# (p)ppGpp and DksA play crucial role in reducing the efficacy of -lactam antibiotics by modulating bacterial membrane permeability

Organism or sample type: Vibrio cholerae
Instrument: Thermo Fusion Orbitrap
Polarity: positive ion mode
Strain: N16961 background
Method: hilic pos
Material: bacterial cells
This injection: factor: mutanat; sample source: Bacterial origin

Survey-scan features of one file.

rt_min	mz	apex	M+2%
6.25	227.1139	1.1e4	-
6.25	204.0091	1.1e4	-
6.25	308.0643	1.0e4	-
6.25	270.1812	9.5e3	-
6.25	458.9042	5.0e3	-
6.25	312.1919	4.4e3	-
6.28	696.5381	3.7e4	-
6.28	302.0636	3.3e4	-
6.28	284.0530	3.1e4	-
6.28	203.1138	2.9e4	-
6.28	330.2388	2.8e4	-
6.28	150.1125	2.8e4	-
6.28	646.0562	2.5e4	-
6.28	374.9047	2.4e4	-
6.28	508.9624	1.5e4	-
6.28	664.1163	1.4e4	-
6.28	358.9309	1.3e4	-
6.28	248.0319	1.3e4	-
6.28	546.9186	1.3e4	-
6.28	684.0121	1.1e4	-
6.28	87.0442	8.4e3	-
6.28	623.0289	6.2e3	-
6.31	98.9843	5.7e4	-
6.31	362.0151	4.7e4	-
6.31	559.0227	3.8e4	-
6.31	116.0108	3.7e4	-
6.31	596.9788	3.2e4	-
6.31	184.0968	3.0e4	-
6.31	225.0159	2.6e4	-
6.31	185.0323	1.8e4	-
6.31	521.0669	1.7e4	-
6.31	203.1390	1.6e4	-
6.31	399.9710	1.5e4	-
6.31	624.0951	1.5e4	-
6.31	244.1292	1.5e4	-
6.31	581.0047	1.5e4	-
6.31	662.0510	1.3e4	-
6.31	273.0370	1.2e4	-
6.31	384.8657	1.0e4	-
6.31	487.3490	1.0e4	-
